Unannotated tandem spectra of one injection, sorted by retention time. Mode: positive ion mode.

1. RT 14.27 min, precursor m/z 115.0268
90.946 ... 100 | 100.942 ... 76 | 102.935 ... 18 | 103.009 ... 18 | 104.008 ... 21

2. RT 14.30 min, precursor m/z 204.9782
98.975 ... 26 | 116.963 ... 10 | 116.985 ... 13 | 121.965 ... 28 | 123.965 ... 10
131.948 ... 11 | 132.955 ... 29 | 133.964 ... 11 | 142.952 ... 12 | 143.997 ... 14
144.993 ... 12 | 150.938 ... 16 | 150.969 ... 11 | 155.975 ... 12 | 158.011 ... 20
158.970 ... 100 | 162.017 ... 7 | 162.963 ... 13 | 163.014 ... 31 | 164.034 ... 15
165.011 ... 10 | 165.051 ... 7 | 175.975 ... 11 | 176.984 ... 68 | 177.983 ... 12
178.089 ... 16 | 180.977 ... 7 | 181.991 ... 26 | 184.029 ... 14 | 186.951 ... 13
186.992 ... 19 | 189.000 ... 8 | 193.985 ... 17 | 198.978 ... 11 | 199.007 ... 8
204.975 ... 29

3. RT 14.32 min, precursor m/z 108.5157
76.999 ... 87 | 87.004 ... 100 | 97.939 ... 31

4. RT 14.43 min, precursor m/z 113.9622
90.945 ... 20 | 100.942 ... 16 | 108.956 ... 9 | 113.961 ... 100

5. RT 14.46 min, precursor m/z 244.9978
102.969 ... 18 | 132.956 ... 19 | 136.060 ... 13 | 138.967 ... 14 | 140.000 ... 23
141.990 ... 11 | 144.992 ... 20 | 149.962 ... 25 | 156.978 ... 12 | 157.963 ... 25
157.983 ... 11 | 158.977 ... 47 | 159.940 ... 19 | 163.016 ... 14 | 167.961 ... 12
174.990 ... 21 | 176.028 ... 13 | 176.980 ... 56 | 177.004 ... 32 | 178.117 ... 12
180.980 ... 13 | 191.958 ... 14 | 193.987 ... 59 | 195.015 ... 24 | 202.983 ... 16
203.057 ... 15 | 203.975 ... 46 | 204.981 ... 100 | 205.962 ... 12 | 205.982 ... 13
209.929 ... 18 | 217.970 ... 18 | 220.911 ... 12 | 221.981 ... 61 | 222.985 ... 29
235.961 ... 15

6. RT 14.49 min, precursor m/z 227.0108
84.958 ... 20 | 97.098 ... 11 | 98.974 ... 88 | 99.988 ... 10 | 102.966 ... 11
113.963 ... 17 | 114.966 ... 10 | 116.983 ... 10 | 125.951 ... 11 | 127.035 ... 11
134.993 ... 11 | 136.925 ... 7 | 140.000 ... 100 | 143.954 ... 18 | 143.994 ... 30
144.134 ... 8 | 158.012 ... 70 | 160.971 ... 13 | 161.972 ... 11 | 166.921 ... 7
167.974 ... 10 | 168.907 ... 9 | 176.014 ... 11 | 184.878 ... 8 | 184.926 ... 11
184.983 ... 7 | 185.008 ... 8 | 185.967 ... 11 | 186.001 ... 12 | 202.873 ... 17
203.931 ... 7 | 204.016 ... 17 | 223.895 ... 9 | 225.253 ... 11

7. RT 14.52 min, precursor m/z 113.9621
88.020 ... 12 | 90.941 ... 8 | 93.006 ... 14 | 100.937 ... 13 | 113.962 ... 100

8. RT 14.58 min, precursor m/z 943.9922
263.884 ... 10 | 425.802 ... 11 | 437.894 ... 14 | 529.200 ... 10 | 535.203 ... 15
570.910 ... 6 | 666.775 ... 14 | 670.265 ... 14 | 682.244 ... 11 | 690.799 ... 16
695.225 ... 11 | 697.517 ... 7 | 714.578 ... 8 | 730.800 ... 7 | 745.960 ... 10
754.197 ... 7 | 757.980 ... 12 | 769.844 ... 9 | 787.307 ... 16 | 792.791 ... 15
803.086 ... 12 | 846.821 ... 6 | 922.021 ... 11 | 933.384 ... 9 | 943.996 ... 100

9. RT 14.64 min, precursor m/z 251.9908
104.105 ... 13 | 115.959 ... 8 | 131.004 ... 9 | 139.028 ... 11 | 148.969 ... 9
153.976 ... 8 | 160.950 ... 7 | 163.979 ... 9 | 167.914 ... 25 | 168.030 ... 14
168.924 ... 9 | 169.989 ... 12 | 170.914 ... 13 | 177.914 ... 8 | 178.911 ... 17
185.926 ... 24 | 186.942 ... 12 | 191.018 ... 23 | 198.866 ... 7 | 202.998 ... 11
203.940 ... 17 | 209.913 ... 7 | 209.935 ... 15 | 214.001 ... 5 | 214.901 ... 16
227.908 ... 13 | 227.936 ... 100 | 228.941 ... 23 | 229.922 ... 12 | 234.975 ... 9
236.174 ... 12 | 239.148 ... 15 | 239.990 ... 8 | 245.946 ... 26 | 246.934 ... 13
248.947 ... 8

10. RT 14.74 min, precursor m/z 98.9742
96.006 ... 6 | 98.975 ... 100

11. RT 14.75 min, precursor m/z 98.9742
82.997 ... 6 | 87.008 ... 7 | 98.974 ... 100

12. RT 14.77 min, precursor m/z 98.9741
77.996 ... 15 | 82.995 ... 3 | 88.953 ... 5 | 94.124 ... 10 | 97.011 ... 10
98.974 ... 100

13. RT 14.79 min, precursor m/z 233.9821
97.102 ... 14 | 131.968 ... 11 | 132.956 ... 36 | 142.956 ... 17 | 148.973 ... 8
150.933 ... 7 | 162.975 ... 8 | 165.000 ... 10 | 173.961 ... 20 | 174.990 ... 12
177.990 ... 8 | 188.889 ... 8 | 189.007 ... 10 | 189.094 ... 13 | 191.943 ... 20
191.970 ... 100 | 193.019 ... 5 | 193.975 ... 9 | 209.992 ... 9 | 210.949 ... 17
224.878 ... 8

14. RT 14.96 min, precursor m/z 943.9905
248.909 ... 6 | 451.399 ... 5 | 490.847 ... 5 | 491.854 ... 3 | 514.236 ... 6
515.720 ... 7 | 528.768 ... 7 | 564.652 ... 4 | 575.283 ... 4 | 577.734 ... 5
620.576 ... 4 | 625.880 ... 6 | 667.031 ... 4 | 672.630 ... 4 | 697.706 ... 8
702.928 ... 6 | 715.771 ... 6 | 738.351 ... 5 | 744.755 ... 7 | 774.248 ... 5
775.178 ... 4 | 788.294 ... 5 | 834.934 ... 6 | 875.825 ... 4 | 880.012 ... 6
941.745 ... 7 | 943.987 ... 100

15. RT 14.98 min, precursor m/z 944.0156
89.106 ... 70 | 394.945 ... 100 | 413.843 ... 42 | 426.875 ... 45 | 455.465 ... 55
487.745 ... 67 | 517.680 ... 35 | 563.739 ... 40 | 567.891 ... 30 | 603.693 ... 40
623.648 ... 42 | 626.759 ... 27 | 654.830 ... 57 | 694.286 ... 77 | 713.746 ... 57
716.691 ... 40 | 761.252 ... 67 | 766.766 ... 45 | 771.870 ... 67 | 775.494 ... 77
814.244 ... 67 | 817.733 ... 67 | 826.655 ... 40 | 829.405 ... 70 | 845.793 ... 75
849.497 ... 57 | 923.013 ... 42 | 923.983 ... 80 | 940.989 ... 52

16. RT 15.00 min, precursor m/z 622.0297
136.055 ... 9 | 229.915 ... 6 | 241.930 ... 6 | 245.940 ... 6 | 248.909 ... 6
255.095 ... 6 | 259.805 ... 7 | 265.941 ... 6 | 266.993 ... 7 | 269.928 ... 6
274.941 ... 15 | 289.952 ... 6 | 290.886 ... 8 | 292.962 ... 6 | 293.819 ... 9
304.842 ... 9 | 309.957 ... 8 | 311.738 ... 6 | 312.823 ... 10 | 342.929 ... 7
360.744 ... 6 | 393.963 ... 12 | 407.446 ... 7 | 416.986 ... 6 | 455.990 ... 6
456.978 ... 7 | 472.364 ... 9 | 479.198 ... 7 | 506.701 ... 6 | 513.852 ... 9
521.536 ... 11 | 547.840 ... 6 | 551.387 ... 7 | 558.769 ... 6 | 578.929 ... 7
622.028 ... 100

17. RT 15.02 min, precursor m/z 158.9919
94.941 ... 5 | 98.974 ... 100 | 116.984 ... 31 | 118.013 ... 3 | 119.970 ... 4
126.971 ... 3 | 131.046 ... 4 | 132.957 ... 15 | 133.957 ... 16 | 134.956 ... 9
135.002 ... 3 | 135.961 ... 6 | 136.949 ... 4 | 137.962 ... 4 | 140.000 ... 3
140.961 ... 3 | 141.968 ... 4 | 142.962 ... 7 | 142.985 ... 6 | 151.970 ... 10
152.960 ... 4

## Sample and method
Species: Mus musculus
Instrument: maXis
Data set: CalTech murine model autism study
Tags: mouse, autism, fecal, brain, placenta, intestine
